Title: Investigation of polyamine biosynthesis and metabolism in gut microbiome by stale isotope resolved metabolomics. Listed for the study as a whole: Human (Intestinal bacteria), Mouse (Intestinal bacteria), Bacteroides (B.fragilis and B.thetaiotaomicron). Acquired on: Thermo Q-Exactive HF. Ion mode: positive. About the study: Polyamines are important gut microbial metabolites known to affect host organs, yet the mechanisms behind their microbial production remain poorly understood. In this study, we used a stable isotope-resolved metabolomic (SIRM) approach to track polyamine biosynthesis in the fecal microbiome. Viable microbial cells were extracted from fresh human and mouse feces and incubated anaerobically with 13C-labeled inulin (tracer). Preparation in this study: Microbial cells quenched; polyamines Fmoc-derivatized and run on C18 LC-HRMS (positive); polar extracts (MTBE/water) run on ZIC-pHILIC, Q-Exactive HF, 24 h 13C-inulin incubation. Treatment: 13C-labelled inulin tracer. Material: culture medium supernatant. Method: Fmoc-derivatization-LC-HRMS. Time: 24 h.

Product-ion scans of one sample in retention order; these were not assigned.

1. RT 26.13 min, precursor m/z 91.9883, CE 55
81.7328 ... 100
80.5193 ... 79
53.0674 ... 79

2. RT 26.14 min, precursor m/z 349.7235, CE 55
239.7946 ... 81
186.9475 ... 81
129.8163 ... 85
113.9511 ... 89
94.5377 ... 77
86.8328 ... 100
83.1692 ... 70
61.1414 ... 69
51.3826 ... 73

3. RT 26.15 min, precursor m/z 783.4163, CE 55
723.8918 ... 97
562.7099 ... 96
224.5206 ... 100
181.4445 ... 76
116.3056 ... 74
106.9391 ... 77
87.7768 ... 81
83.7535 ... 89
59.3453 ... 81

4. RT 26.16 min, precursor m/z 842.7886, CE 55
555.6901 ... 99
492.9092 ... 100
417.9760 ... 95
376.3759 ... 94
79.0547 ... 94

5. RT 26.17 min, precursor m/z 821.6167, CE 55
329.1257 ... 96
293.7733 ... 100
233.0641 ... 95
68.0692 ... 81

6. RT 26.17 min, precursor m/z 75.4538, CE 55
61.7287 ... 100
51.1456 ... 92

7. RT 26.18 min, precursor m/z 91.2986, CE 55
77.3344 ... 100
67.1590 ... 82
64.7578 ... 85
52.4696 ... 82

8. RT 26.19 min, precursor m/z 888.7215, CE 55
789.2656 ... 93
498.5163 ... 98
306.8072 ... 100
186.9107 ... 86
106.0839 ... 98
63.9382 ... 79

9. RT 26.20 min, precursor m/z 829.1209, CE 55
254.3565 ... 97
161.2029 ... 90
149.9904 ... 95
121.6333 ... 93
88.6442 ... 100
62.1410 ... 84

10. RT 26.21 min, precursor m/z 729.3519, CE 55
620.4719 ... 89
609.1831 ... 100
370.4685 ... 75
206.6422 ... 80
88.6385 ... 73
74.0245 ... 69
73.3735 ... 83
55.4426 ... 66

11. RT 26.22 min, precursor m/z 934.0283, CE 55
907.9908 ... 100
611.5034 ... 90
334.7626 ... 95
318.8989 ... 96
286.0897 ... 86
220.0305 ... 89
88.8695 ... 78

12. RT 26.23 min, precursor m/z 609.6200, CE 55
458.8026 ... 100
372.3885 ... 94
146.1893 ... 94
91.0122 ... 74

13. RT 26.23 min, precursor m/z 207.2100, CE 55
160.8795 ... 100
92.4102 ... 100
63.1918 ... 98
51.9853 ... 83

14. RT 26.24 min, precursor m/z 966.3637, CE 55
747.2090 ... 97
713.4910 ... 90
364.1796 ... 100
238.1405 ... 82
80.0320 ... 90

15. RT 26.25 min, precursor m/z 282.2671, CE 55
234.1147 ... 100
215.9858 ... 71
157.6012 ... 83
121.7797 ... 74
100.7571 ... 75
71.4153 ... 73
59.1434 ... 61
56.3510 ... 71

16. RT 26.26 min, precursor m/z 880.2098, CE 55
692.0765 ... 100
654.2053 ... 93
400.7030 ... 77
384.9466 ... 78
305.0935 ... 80
141.9819 ... 87
117.9431 ... 71
63.9285 ... 65

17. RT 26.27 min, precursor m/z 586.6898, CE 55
466.2038 ... 91
284.3275 ... 100
232.7545 ... 93
150.9131 ... 97

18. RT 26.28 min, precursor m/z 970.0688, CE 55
933.3179 ... 80
825.0756 ... 100
603.4158 ... 90
504.2867 ... 79
446.9798 ... 88
139.0045 ... 86
70.9843 ... 70

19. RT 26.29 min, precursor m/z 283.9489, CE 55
255.1162 ... 100
237.5865 ... 87
141.6978 ... 81
72.4159 ... 77
69.0133 ... 70
57.3585 ... 70

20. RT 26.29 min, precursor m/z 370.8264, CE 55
180.3230 ... 74
161.6707 ... 100
127.9104 ... 67
124.3894 ... 67
89.3330 ... 70
75.2450 ... 66
70.6158 ... 69
58.6196 ... 63
57.4559 ... 59

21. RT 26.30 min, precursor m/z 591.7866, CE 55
528.4293 ... 86
299.7783 ... 100
269.1467 ... 99
207.4826 ... 90
202.3854 ... 90
158.6507 ... 83
85.7710 ... 82
72.8587 ... 78
65.1795 ... 68

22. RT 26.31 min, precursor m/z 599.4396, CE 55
296.6448 ... 97
234.1762 ... 100
179.5654 ... 86
176.7635 ... 86
159.4725 ... 93
88.2861 ... 94
78.5137 ... 99
67.5464 ... 69
62.4683 ... 94
58.2286 ... 84
57.8691 ... 85
56.3893 ... 71
54.1307 ... 65
52.5999 ... 73
52.4617 ... 71

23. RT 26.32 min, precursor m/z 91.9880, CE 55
70.9644 ... 95
67.5564 ... 87
63.4957 ... 100
52.4138 ... 84

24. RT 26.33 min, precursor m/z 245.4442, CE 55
237.7376 ... 92
229.9446 ... 90
165.0366 ... 93
113.0314 ... 100
79.0766 ... 97
67.9281 ... 89

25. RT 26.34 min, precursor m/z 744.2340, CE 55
734.4605 ... 92
579.9949 ... 100
418.7514 ... 97
299.7009 ... 89
112.9535 ... 74

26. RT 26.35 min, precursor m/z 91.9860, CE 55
91.9863 ... 100
87.9120 ... 82
81.3388 ... 73
67.5389 ... 77
64.4225 ... 75
62.2065 ... 74
61.8138 ... 68
60.6659 ... 77

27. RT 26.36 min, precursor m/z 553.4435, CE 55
467.0336 ... 95
251.6464 ... 71
90.2820 ... 100
83.8374 ... 73
79.4760 ... 74
72.3013 ... 66
72.2972 ... 84
52.2787 ... 68

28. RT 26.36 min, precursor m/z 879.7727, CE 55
395.4675 ... 100
317.3277 ... 88
168.1134 ... 93
61.9876 ... 83

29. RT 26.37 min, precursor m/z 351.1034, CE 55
342.6711 ... 100
275.8320 ... 97
73.9000 ... 81
51.0804 ... 71

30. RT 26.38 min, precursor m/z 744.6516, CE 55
264.3858 ... 84
155.4752 ... 100
145.1715 ... 93
130.2880 ... 98
74.2610 ... 85
67.3143 ... 72

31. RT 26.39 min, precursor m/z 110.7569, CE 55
87.3311 ... 100
79.3480 ... 75
77.7385 ... 70
61.5305 ... 69
53.4611 ... 78
51.7766 ... 60
51.7670 ... 61
51.5958 ... 57

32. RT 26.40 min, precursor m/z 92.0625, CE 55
90.3735 ... 99
82.9590 ... 100
65.4790 ... 81

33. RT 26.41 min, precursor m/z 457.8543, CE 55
135.1105 ... 94
117.1803 ... 90
108.6694 ... 87
96.4403 ... 84
81.0676 ... 100
81.0613 ... 70
73.3995 ... 77
59.6571 ... 71
53.1989 ... 74

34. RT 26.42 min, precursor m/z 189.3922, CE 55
170.7984 ... 84
138.9032 ... 100
110.1897 ... 89
57.3624 ... 66

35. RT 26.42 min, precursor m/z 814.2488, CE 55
749.2496 ... 93
584.6506 ... 99
552.9009 ... 97
411.0471 ... 89
339.1877 ... 100
122.9068 ... 87
91.1054 ... 76

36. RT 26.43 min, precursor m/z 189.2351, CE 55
180.2314 ... 76
145.4294 ... 70
128.4247 ... 72
121.5494 ... 67
86.1184 ... 100
73.0175 ... 67
67.5096 ... 61

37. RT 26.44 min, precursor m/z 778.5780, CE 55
545.8581 ... 89
516.9536 ... 100
437.1606 ... 90
282.9171 ... 87
271.2949 ... 78
254.0944 ... 83
116.9448 ... 85
59.9588 ... 74

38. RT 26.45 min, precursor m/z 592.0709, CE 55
585.4509 ... 100
575.3544 ... 89
412.8087 ... 100
401.0723 ... 79
274.0978 ... 80
180.0113 ... 75
91.9843 ... 73

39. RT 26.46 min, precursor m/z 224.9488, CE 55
95.5609 ... 100
92.2898 ... 99
66.8977 ... 92
64.6764 ... 100
59.4692 ... 87
54.7613 ... 82
54.3775 ... 86

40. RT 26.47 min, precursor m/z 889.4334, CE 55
551.1468 ... 100
231.0956 ... 85
200.0305 ... 93
90.9713 ... 92

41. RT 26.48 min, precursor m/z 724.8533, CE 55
454.9631 ... 95
365.7541 ... 87
253.1788 ... 79
247.3641 ... 100
93.4485 ... 71
77.7363 ... 77
76.7889 ... 72
76.3391 ... 74
76.2106 ... 79
60.1991 ... 62

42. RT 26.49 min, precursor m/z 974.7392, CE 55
719.6558 ... 91
461.2593 ... 89
442.2236 ... 88
222.2607 ... 80
178.9180 ... 100
160.8139 ... 100
153.0395 ... 86
131.1239 ... 90
97.9168 ... 75

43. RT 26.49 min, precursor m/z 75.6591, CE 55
67.9469 ... 100
59.6741 ... 88
50.4917 ... 84

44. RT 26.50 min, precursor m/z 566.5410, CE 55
449.4728 ... 83
446.3421 ... 100
440.8141 ... 84
202.1926 ... 76
182.8364 ... 75
168.0928 ... 71

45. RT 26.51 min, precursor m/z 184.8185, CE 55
183.0539 ... 91
123.9202 ... 100
110.8741 ... 91
88.0692 ... 77
83.9876 ... 89
70.0535 ... 75
61.0077 ... 72
60.0356 ... 85

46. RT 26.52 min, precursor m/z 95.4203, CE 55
79.6283 ... 70
67.8074 ... 78
65.5313 ... 100

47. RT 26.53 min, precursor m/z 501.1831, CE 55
298.9348 ... 99
222.0790 ... 100
140.1540 ... 98
118.9862 ... 90
93.0053 ... 86
59.9140 ... 85

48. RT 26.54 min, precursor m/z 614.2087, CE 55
147.1916 ... 100
107.0325 ... 99
78.0115 ... 99
61.9403 ... 87

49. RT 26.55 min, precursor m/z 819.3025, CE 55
765.5583 ... 94
406.6861 ... 100
312.0333 ... 96
214.9267 ... 95
169.0744 ... 97
143.9875 ... 90
61.9335 ... 73

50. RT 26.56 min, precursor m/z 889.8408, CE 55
636.2251 ... 100
508.4381 ... 89
371.3698 ... 93
348.1258 ... 87
340.9570 ... 81
116.1166 ... 81
87.0178 ... 81
68.9301 ... 72

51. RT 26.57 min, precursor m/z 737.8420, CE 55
391.5393 ... 100
204.1837 ... 93
200.6049 ... 86
164.3692 ... 81
113.3541 ... 88
81.4291 ... 80
51.6511 ... 64
